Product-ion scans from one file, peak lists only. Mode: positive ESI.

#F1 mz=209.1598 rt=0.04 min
91.056 20
93.064 32
95.082 15
97.061 17
105.069 51
106.082 17
107.083 65
109.097 22
111.079 35
120.088 11
121.100 36
124.056 13
125.086 25
137.062 12
147.106 21
148.114 20
149.128 17
151.076 39
152.079 18
153.085 18
154.083 16
165.121 14
167.107 19
175.122 22
179.105 67
180.138 12
193.121 72
194.132 100

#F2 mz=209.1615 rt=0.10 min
91.051 23
95.081 25
97.054 15
105.060 37
107.087 68
109.026 15
109.096 21
111.080 34
112.072 15
121.098 80
123.049 31
124.049 15
125.089 16
127.073 29
133.090 14
135.078 33
137.065 61
138.073 40
150.114 20
152.118 16
153.092 84
165.137 13
166.084 24
179.105 83
192.133 16
193.123 100
194.128 57

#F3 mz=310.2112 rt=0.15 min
91.051 6
97.090 6
107.047 21
111.048 6
121.096 8
133.060 6
141.096 6
157.092 7
159.079 8
161.048 7
163.105 6
191.108 8
195.099 16
209.121 18
221.116 9
225.113 7
233.144 8
235.135 7
237.113 11
250.148 13
265.183 100
266.187 15
267.189 9
268.310 6
276.154 8
293.177 34
294.176 8
308.313 6

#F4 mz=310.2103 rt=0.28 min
97.065 6
107.050 19
111.078 9
119.083 10
121.068 7
123.046 8
133.101 7
147.110 7
149.091 8
153.056 8
161.059 6
163.105 6
177.097 6
181.047 9
191.105 8
206.164 7
209.124 9
219.101 10
237.112 21
250.151 15
251.132 12
265.185 100
266.186 15
267.186 8
276.152 6
293.174 44
294.175 10
307.292 7

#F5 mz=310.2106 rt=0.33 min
91.040 6
107.050 20
121.074 9
137.038 6
147.115 8
149.075 9
153.075 8
161.062 11
163.118 7
171.128 6
195.110 9
209.127 9
210.122 8
219.178 7
221.095 6
237.110 15
238.097 6
247.178 8
250.154 12
251.140 10
265.183 100
266.190 9
276.164 11
277.171 8
293.178 28
295.198 8
307.299 7
308.310 9

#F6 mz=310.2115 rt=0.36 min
95.087 8
107.046 14
137.074 8
149.064 11
153.055 8
161.067 7
163.026 7
163.114 7
181.054 7
181.122 12
191.109 9
195.108 9
209.123 13
219.103 6
237.117 17
247.170 6
249.154 7
250.162 11
251.132 15
265.180 100
266.187 17
267.201 8
268.298 13
275.154 7
293.176 38
294.177 9
295.181 6
307.298 6

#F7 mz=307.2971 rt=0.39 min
93.065 8
105.073 9
107.053 17
113.060 18
121.101 13
126.906 9
135.068 8
149.077 10
153.055 7
157.092 12
161.063 15
177.099 13
204.147 8
209.127 21
219.127 11
230.131 8
237.109 19
250.149 8
251.126 7
265.183 100
275.180 8
289.228 9
291.158 9
293.172 31
294.199 8
304.300 14
305.176 10
307.298 35

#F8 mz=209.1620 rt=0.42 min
93.065 37
95.044 20
97.068 25
103.051 18
105.064 27
107.085 41
109.053 31
111.082 31
119.085 50
121.102 56
123.042 28
125.092 36
138.071 20
147.102 20
148.120 33
149.085 25
151.074 41
152.080 18
153.082 22
165.076 26
179.107 67
192.155 21
193.123 93
194.131 100

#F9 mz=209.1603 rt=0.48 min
91.049 33
95.085 26
97.060 58
105.070 36
107.080 43
109.066 31
111.072 56
117.070 17
121.098 55
123.114 26
135.122 36
137.064 22
138.063 38
149.123 21
150.114 18
151.086 22
165.130 21
173.081 26
179.107 49
180.105 42
193.120 43
194.129 100
195.121 22

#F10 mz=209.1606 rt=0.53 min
60.925 18
91.053 13
93.065 31
95.085 22
96.088 23
97.065 13
105.070 60
107.082 30
111.075 38
119.078 13
121.101 39
123.077 36
124.065 12
125.090 21
135.109 24
136.111 22
137.096 28
147.110 19
151.070 44
153.088 48
165.123 23
179.109 70
193.122 100
194.132 65

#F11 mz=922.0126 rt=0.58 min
229.931 2
236.958 2
245.936 2
246.993 2
247.932 6
248.923 4
249.004 2
250.912 3
256.966 2
259.928 3
265.947 3
268.921 2
299.920 3
319.930 5
321.924 6
340.927 2
341.929 4
433.939 6
453.940 5
454.935 2
523.937 2
545.961 4
565.962 7
677.977 12
678.978 3
789.987 15
790.996 2
922.012 100

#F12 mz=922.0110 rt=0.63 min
95.005 1
175.987 4
194.952 2
236.970 2
237.972 2
238.951 2
247.938 4
248.917 2
250.912 4
256.971 3
259.939 2
299.927 4
319.936 3
321.930 5
342.929 3
350.957 1
431.957 2
433.948 2
451.939 1
453.940 5
544.009 1
565.951 3
657.944 2
677.973 11
678.987 1
789.989 15
791.000 3
922.013 100

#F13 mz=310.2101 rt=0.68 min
95.047 8
107.049 6
135.123 4
147.107 6
153.064 6
154.060 7
161.063 7
187.097 6
191.110 8
195.098 6
197.150 4
200.152 4
203.105 6
207.099 5
209.119 17
210.118 4
219.177 4
237.110 15
250.161 15
252.142 5
265.183 100
266.192 26
268.294 8
277.172 4
278.160 4
290.125 4
293.175 37
294.177 8

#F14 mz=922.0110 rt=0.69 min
173.993 2
175.989 2
203.958 2
236.973 2
245.946 2
247.932 5
250.920 4
254.960 2
265.954 2
266.940 2
299.935 4
321.929 3
339.944 2
341.935 2
342.931 3
413.933 3
431.964 2
433.944 3
451.964 2
453.946 5
454.937 2
545.981 3
565.967 7
566.962 2
677.975 16
789.993 18
790.994 2
922.011 100

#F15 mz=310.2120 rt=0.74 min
107.049 34
109.083 6
111.036 7
133.101 8
147.114 6
153.050 9
162.070 6
169.063 6
175.083 6
185.145 6
191.112 11
193.126 7
194.105 5
195.091 6
209.125 22
217.120 9
220.111 7
237.113 32
250.154 9
251.122 5
265.185 100
266.188 25
268.303 6
276.164 7
291.162 7
293.176 42
294.178 9
308.283 10

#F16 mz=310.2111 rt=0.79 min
105.075 5
107.046 24
111.042 5
121.097 6
141.089 5
149.062 8
153.052 15
163.106 5
175.115 6
181.048 10
187.141 6
191.104 13
195.097 5
209.120 14
219.096 8
219.174 7
237.117 16
250.160 9
252.137 8
263.169 6
265.184 100
266.186 26
267.190 6
276.150 5
277.197 5
291.150 8
293.180 24
307.286 5

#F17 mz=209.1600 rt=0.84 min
91.053 19
93.065 40
95.086 15
97.061 31
107.082 100
111.079 36
119.086 57
121.100 59
123.038 59
123.115 17
124.056 18
125.091 57
133.098 27
136.080 24
137.085 28
139.103 26
147.112 28
149.091 19
151.078 37
153.090 52
165.121 46
178.091 29
179.107 47
193.125 62
194.131 95

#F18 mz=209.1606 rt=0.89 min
91.053 27
95.079 37
97.052 18
105.071 27
107.082 68
109.061 17
111.075 67
119.079 53
121.101 94
123.072 32
124.051 26
125.086 24
133.066 19
135.079 20
137.097 24
147.098 39
149.094 42
151.076 49
153.089 31
177.125 19
179.106 72
193.122 100
194.134 53
195.140 23

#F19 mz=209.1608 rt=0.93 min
91.048 30
93.063 24
95.085 49
97.063 53
105.075 39
107.088 75
110.095 32
111.078 45
115.057 15
121.097 86
123.053 25
124.113 22
125.063 20
133.099 24
135.083 24
137.061 25
139.110 29
147.125 20
151.065 28
151.121 22
153.093 32
164.151 20
166.113 23
179.107 100
193.124 65
194.130 81
195.150 27
207.171 26

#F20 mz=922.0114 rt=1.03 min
95.006 2
155.977 2
175.987 3
245.942 3
247.933 4
254.972 2
256.962 2
259.932 2
264.938 1
265.942 1
277.933 1
299.932 1
319.953 2
321.936 6
339.942 1
341.941 2
431.939 2
433.948 4
451.963 2
454.934 2
563.983 2
565.955 3
677.972 9
678.965 2
789.995 14
790.975 2
808.000 2
922.009 100

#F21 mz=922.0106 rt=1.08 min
125.995 2
154.998 2
173.985 2
175.981 5
208.960 2
229.919 4
247.934 4
248.924 4
250.911 5
254.972 2
256.969 4
277.923 2
299.928 2
321.940 6
339.935 2
341.932 3
411.936 2
431.953 2
433.948 5
453.947 6
543.968 2
545.948 2
565.960 3
677.971 8
678.975 2
789.997 16
791.000 7
922.010 100

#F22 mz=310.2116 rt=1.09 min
91.052 5
99.078 6
105.065 6
107.046 14
111.042 11
133.101 6
135.040 5
153.048 7
162.059 6
163.104 8
191.106 6
195.106 10
209.118 16
219.104 6
221.108 6
237.110 12
250.158 12
251.144 6
263.161 5
265.181 100
266.182 13
266.289 7
267.182 6
276.159 8
277.163 6
293.175 40
307.287 6
308.299 8

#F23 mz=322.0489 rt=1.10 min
119.084 5
123.109 4
183.142 4
205.174 6
209.155 16
215.031 9
230.008 7
232.955 6
243.808 7
245.183 4
245.999 20
247.224 4
248.005 6
278.028 34
279.033 5
290.024 38
291.025 4
308.034 100
309.029 8
320.174 4
320.288 5
322.050 49

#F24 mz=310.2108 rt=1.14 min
107.044 10
109.100 10
111.045 11
116.102 6
119.080 9
121.071 8
135.076 8
149.087 11
153.054 8
175.074 6
191.106 8
195.105 11
209.121 20
217.130 9
220.111 7
221.113 10
235.137 6
237.115 18
249.140 10
250.150 10
251.150 7
265.180 100
266.186 15
268.304 12
276.155 9
293.175 48
294.177 10
308.282 6

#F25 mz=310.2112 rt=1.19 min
91.048 4
101.020 5
107.049 20
111.050 7
119.081 10
121.101 8
133.102 6
147.112 6
153.092 7
163.119 6
175.083 5
177.074 5
181.051 8
191.102 10
195.101 7
209.118 19
217.131 6
219.165 6
237.112 13
249.129 5
250.151 9
251.142 7
265.183 100
266.194 20
268.305 7
293.181 25
294.177 6
295.182 5

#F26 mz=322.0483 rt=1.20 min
93.071 5
95.087 6
109.104 6
112.073 7
125.092 7
209.150 18
215.023 5
216.007 8
223.199 5
227.981 5
234.100 5
245.995 11
248.017 10
259.208 6
260.015 34
278.026 41
279.035 5
279.192 11
282.286 5
290.025 25
291.032 7
308.036 100
309.042 9
319.283 5
320.285 6
322.047 69

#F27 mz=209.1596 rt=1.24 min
91.050 17
93.065 47
95.088 18
97.061 17
105.064 38
107.086 27
109.060 39
111.079 61
119.089 35
121.103 75
123.103 33
125.093 25
127.073 37
135.080 24
136.100 18
137.058 43
139.080 26
147.111 26
149.102 21
153.095 21
165.075 16
178.089 23
179.107 75
180.102 18
193.118 86
194.127 100
195.135 20

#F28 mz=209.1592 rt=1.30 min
91.054 6
93.066 10
95.071 4
97.053 5
105.069 11
107.083 11
110.034 5
111.069 15
121.099 16
122.098 9
123.066 6
124.059 4
125.086 7
135.079 5
137.085 5
138.065 7
139.105 4
149.097 6
151.071 8
152.089 4
153.087 9
179.108 17
192.135 6
193.117 16
194.136 28
209.155 100

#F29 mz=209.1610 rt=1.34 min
95.091 4
97.055 6
103.049 4
107.084 10
109.053 9
109.100 6
111.076 7
119.091 5
121.100 23
123.081 4
127.073 5
135.117 6
137.083 5
151.091 6
153.103 5
161.092 5
165.104 5
167.110 5
179.106 16
193.123 17
194.136 11
195.136 4
209.157 100

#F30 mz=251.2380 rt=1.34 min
91.053 12
95.081 15
97.059 8
105.068 9
107.083 23
109.061 18
111.078 6
119.104 5
121.099 11
125.096 14
137.083 6
138.066 9
151.042 23
165.077 6
177.087 14
178.071 7
194.117 6
204.100 6
207.172 14
209.187 9
249.200 6
251.239 100

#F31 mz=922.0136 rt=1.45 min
175.996 3
227.931 2
245.944 2
247.931 6
248.918 2
250.921 4
254.967 3
256.970 2
265.943 2
319.940 3
321.933 7
335.938 1
339.933 2
341.934 3
360.930 1
433.945 3
451.970 2
453.949 5
454.948 2
545.960 2
565.966 5
566.958 4
657.956 2
677.983 10
678.958 2
789.994 15
790.986 2
922.010 100

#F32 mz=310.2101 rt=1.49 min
93.069 6
107.046 17
125.080 5
126.059 5
145.099 9
153.063 7
158.120 7
181.116 5
191.107 14
209.128 11
217.086 8
219.101 13
235.137 8
237.112 18
239.125 5
250.155 12
251.150 5
265.182 100
266.182 16
267.183 6
268.294 10
276.156 15
277.176 8
293.175 31
294.198 5
295.184 5
307.294 5
308.298 5

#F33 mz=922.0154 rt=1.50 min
175.985 2
229.916 2
236.965 2
247.934 4
248.924 2
250.917 2
265.946 2
277.923 2
317.924 2
319.933 2
320.923 3
321.932 7
339.945 2
341.931 2
342.910 2
350.970 2
411.932 2
433.936 3
453.971 2
454.933 3
545.959 3
565.964 3
566.926 3
677.979 11
678.990 3
789.989 13
883.085 2
922.009 100

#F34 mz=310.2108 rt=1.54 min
107.046 19
109.093 6
121.074 4
123.056 6
127.074 6
137.064 6
149.063 6
163.038 5
164.119 5
165.049 7
181.054 8
191.108 14
209.125 18
210.123 7
219.170 5
221.115 10
237.115 20
238.113 8
239.104 6
250.172 12
263.168 6
265.184 100
266.183 19
267.206 6
276.162 6
291.166 5
293.179 48
308.300 5

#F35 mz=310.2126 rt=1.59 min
107.046 12
109.036 8
111.045 7
121.067 8
123.036 10
135.112 7
149.063 6
161.064 6
163.037 6
167.099 6
181.045 14
191.111 5
193.127 5
195.102 8
200.150 5
209.125 11
235.126 7
237.119 11
238.116 5
249.167 5
250.165 8
265.183 100
266.184 24
267.198 8
276.170 5
292.147 6
293.173 37
308.314 10

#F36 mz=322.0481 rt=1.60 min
95.076 5
109.105 4
175.150 5
186.009 5
193.122 4
197.177 6
207.148 4
209.153 9
227.159 4
229.997 8
245.997 6
248.008 7
260.016 29
269.174 5
278.019 39
290.031 26
308.034 100
309.043 4
322.053 35

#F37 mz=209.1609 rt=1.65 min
91.047 13
93.068 12
95.083 30
105.071 14
107.084 42
108.085 13
109.072 25
111.078 28
113.060 13
121.099 30
123.098 13
133.100 19
134.116 13
135.078 16
136.084 24
137.061 14
147.115 15
149.128 12
151.086 26
153.093 32
154.068 13
165.129 18
175.116 13
179.106 100
180.110 15
193.121 73
194.135 78
195.133 21

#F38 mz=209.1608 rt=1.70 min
91.055 15
95.080 33
103.048 11
105.063 20
106.075 23
107.081 48
109.063 31
111.076 25
112.079 18
121.099 72
122.126 14
123.056 22
124.054 12
125.091 40
133.086 13
135.085 34
137.055 25
138.065 18
139.081 12
151.075 37
152.103 11
153.091 31
165.107 19
167.103 14
179.110 96
193.124 100
194.128 50

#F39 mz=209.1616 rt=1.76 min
91.051 16
93.071 10
95.084 14
97.060 28
105.069 28
107.078 20
108.097 18
109.096 30
111.077 21
119.077 16
121.096 20
135.079 32
137.057 30
138.060 9
151.076 18
152.083 26
153.094 9
161.104 13
166.098 16
179.106 58
180.107 12
193.122 76
194.127 100

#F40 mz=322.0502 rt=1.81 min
91.051 9
95.077 5
109.097 8
205.187 6
209.167 13
215.027 7
223.205 6
234.085 7
246.001 9
248.013 20
260.011 10
278.029 45
279.018 7
285.240 7
290.022 31
308.034 100
310.040 6
320.314 14
322.051 40

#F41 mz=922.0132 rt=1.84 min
166.032 2
175.981 2
185.948 3
228.916 1
236.958 2
245.937 2
247.935 5
250.914 5
254.960 2
256.983 2
266.937 2
268.916 1
291.942 1
299.919 2
319.943 2
321.929 8
329.993 2
341.933 2
433.945 2
451.955 2
453.964 3
545.957 2
565.967 3
677.985 11
678.981 1
789.995 9
790.987 2
922.007 100

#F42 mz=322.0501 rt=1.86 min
95.085 6
107.085 4
116.109 5
121.097 5
201.006 4
209.153 30
215.034 7
223.196 6
230.013 7
234.983 6
243.212 6
246.005 6
248.017 4
260.016 16
261.141 4
278.025 43
279.034 7
290.025 26
301.161 4
308.033 100
309.039 12
319.148 6
320.241 4
322.047 59

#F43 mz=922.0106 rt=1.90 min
154.992 2
155.967 2
175.990 3
184.949 2
227.922 3
232.925 2
247.939 4
250.910 3
254.962 2
256.967 3
265.953 2
299.921 2
301.915 2
319.923 4
320.919 2
321.925 6
339.945 2
341.921 4
342.927 2
453.944 5
454.932 2
565.972 4
657.961 4
677.972 7
678.964 2
789.990 11
790.969 4
922.006 100

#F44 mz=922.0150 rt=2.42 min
153.986 4
175.991 5
185.957 4
245.923 5
247.936 12
248.924 3
266.930 3
305.917 5
319.927 4
321.924 9
339.942 3
341.958 3
453.965 4
472.984 3
565.971 4
677.973 9
678.991 4
789.987 18
922.014 100

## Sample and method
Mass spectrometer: micrOTOF II
Method: micrOTOF II
Run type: blank
Title: Marine Actino coculture replicates
Accession: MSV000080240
